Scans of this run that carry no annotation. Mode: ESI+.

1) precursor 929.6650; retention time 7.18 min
{929.672, 100.0}|{737.506, 54.2}|{389.267, 32.8}|{390.257, 32.3}
{505.326, 31.4}|{622.423, 29.9}|{273.196, 27.9}|{621.401, 26.4}
{679.443, 24.9}|{215.165, 23.9}|{795.555, 23.9}|{157.118, 23.4}
{445.286, 21.9}|{677.442, 21.9}

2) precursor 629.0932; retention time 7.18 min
{629.096, 100.0}|{429.281, 8.8}|{215.143, 8.1}|{307.113, 7.1}
{157.102, 6.7}|{625.458, 6.6}|{166.088, 6.2}|{621.417, 6.1}
{226.062, 5.9}|{289.165, 5.7}|{467.816, 5.7}|{84.078, 5.6}
{137.104, 5.6}|{313.157, 5.4}

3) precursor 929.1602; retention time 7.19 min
{929.167, 100.0}|{621.427, 27.0}|{186.123, 25.9}|{563.370, 25.9}
{447.295, 25.6}|{115.071, 20.0}|{215.134, 18.9}|{175.128, 17.0}
{347.082, 17.0}|{737.497, 17.0}|{356.070, 16.3}|{429.295, 16.3}
{853.575, 16.3}|{157.117, 15.9}

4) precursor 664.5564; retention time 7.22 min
{664.552, 100.0}|{551.321, 97.4}|{495.269, 63.4}|{607.387, 52.9}
{608.372, 33.3}|{496.267, 32.7}|{507.421, 26.8}|{553.322, 26.8}
{552.328, 26.1}|{214.114, 24.2}|{327.077, 23.5}|{622.966, 21.6}
{383.147, 20.9}|{454.251, 20.9}

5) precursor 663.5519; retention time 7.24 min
{663.553, 100.0}|{495.266, 41.0}|{607.394, 29.7}|{551.333, 25.6}
{608.403, 16.0}|{661.435, 15.7}|{197.083, 13.4}|{661.539, 12.8}
{279.120, 10.5}|{177.127, 9.9}|{305.141, 9.9}|{168.991, 9.6}
{309.280, 9.3}|{299.034, 9.0}

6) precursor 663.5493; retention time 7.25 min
{663.554, 100.0}|{551.331, 31.6}|{607.396, 19.5}|{383.140, 16.1}
{496.280, 13.7}|{608.393, 11.9}|{552.331, 10.7}|{233.146, 9.1}
{661.603, 9.1}|{439.201, 7.8}|{276.914, 7.6}|{661.631, 7.4}
{195.134, 7.2}|{223.119, 6.4}

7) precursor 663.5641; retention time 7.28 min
{607.394, 100.0}|{551.328, 72.1}|{608.393, 54.4}|{439.209, 42.8}
{495.260, 42.3}|{283.262, 20.7}|{660.958, 18.8}|{496.279, 17.3}
{383.134, 15.9}|{552.334, 15.9}|{660.447, 15.9}|{338.114, 14.9}
{349.211, 14.9}|{517.292, 14.4}

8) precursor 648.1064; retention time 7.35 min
{337.105, 100.0}|{648.108, 62.3}|{338.118, 10.0}|{255.116, 9.8}
{185.115, 7.8}|{193.085, 7.8}|{495.051, 7.1}|{360.279, 6.7}
{443.515, 6.7}|{194.996, 6.2}|{333.098, 6.0}|{433.202, 6.0}
{645.672, 6.0}|{159.139, 5.5}

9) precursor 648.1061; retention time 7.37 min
{648.106, 100.0}|{337.108, 51.1}|{338.114, 22.9}|{447.298, 19.3}
{139.071, 15.4}|{247.054, 11.7}|{156.092, 10.9}|{646.507, 10.9}
{495.313, 10.1}|{271.141, 9.8}|{643.788, 9.2}|{247.830, 8.9}
{283.094, 8.9}|{305.873, 8.4}

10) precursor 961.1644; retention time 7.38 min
{961.163, 100.0}|{959.654, 6.8}|{958.701, 6.7}|{959.173, 4.6}
{157.119, 3.5}|{717.117, 3.2}|{787.633, 3.2}|{957.647, 3.2}
{505.327, 3.1}|{167.052, 3.0}|{206.137, 2.9}|{660.969, 2.7}
{278.020, 2.6}|{959.056, 2.6}

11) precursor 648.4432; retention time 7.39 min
{648.442, 100.0}|{337.106, 42.5}|{137.102, 8.9}|{291.214, 8.2}
{338.118, 7.5}|{206.141, 6.7}|{195.113, 4.6}|{153.065, 4.3}
{101.092, 4.2}|{646.553, 4.2}|{158.104, 4.1}|{392.176, 3.9}
{117.091, 3.8}|{379.148, 3.8}

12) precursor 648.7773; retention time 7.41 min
{648.772, 100.0}|{337.103, 68.4}|{175.135, 21.0}|{516.372, 11.3}
{338.115, 11.0}|{407.089, 9.3}|{174.074, 8.7}|{273.188, 8.7}
{575.366, 7.6}|{587.554, 7.6}|{337.002, 7.4}|{646.790, 7.1}
{264.262, 6.9}|{467.316, 6.9}

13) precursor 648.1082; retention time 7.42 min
{648.107, 100.0}|{337.107, 36.1}|{646.601, 7.4}|{645.440, 6.5}
{639.469, 5.8}|{207.015, 5.4}|{286.854, 4.9}|{386.211, 4.9}
{445.267, 4.5}|{123.053, 4.3}|{278.986, 4.3}|{507.339, 4.2}
{614.606, 4.2}|{164.978, 4.0}

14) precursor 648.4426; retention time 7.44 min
{648.441, 100.0}|{337.103, 25.5}|{325.221, 5.6}|{117.084, 4.0}
{537.305, 3.1}|{338.107, 3.0}|{571.988, 2.6}|{638.146, 2.6}
{137.105, 2.6}|{328.197, 2.6}|{561.360, 2.6}|{267.178, 2.4}
{438.798, 2.4}|{295.276, 2.3}

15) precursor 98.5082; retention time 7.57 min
{86.999, 100.0}|{96.005, 46.8}|{90.943, 13.0}|{77.993, 7.9}
{89.935, 5.2}|{88.000, 4.0}|{89.956, 3.6}|{87.042, 3.1}
{85.938, 2.8}

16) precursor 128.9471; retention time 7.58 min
{128.947, 100.0}|{90.943, 15.4}|{116.962, 14.4}|{94.004, 12.9}
{116.983, 11.3}|{114.976, 9.7}|{97.004, 8.5}|{86.959, 7.8}
{108.954, 7.2}|{124.948, 6.9}|{107.949, 6.3}|{111.960, 6.3}
{121.956, 5.6}

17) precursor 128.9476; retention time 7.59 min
{128.946, 100.0}|{111.962, 10.5}|{90.948, 9.1}|{119.970, 9.1}
{102.005, 7.0}|{123.962, 6.8}|{98.948, 6.3}|{89.935, 5.9}
{97.002, 5.9}|{125.968, 5.9}|{79.000, 5.4}|{107.949, 5.4}
{115.938, 5.4}|{74.937, 4.0}

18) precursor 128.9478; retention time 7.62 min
{128.948, 100.0}|{113.960, 10.1}|{90.941, 8.7}|{118.942, 8.0}
{123.943, 5.3}|{83.046, 4.6}|{106.985, 4.2}|{114.952, 4.0}
{88.904, 3.4}|{107.937, 3.4}|{86.959, 3.0}|{96.934, 3.0}

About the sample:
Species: Homo sapiens
Instrument: maXis
Material: skin
Clinical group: healthy
Dataset: DrugMetabolism
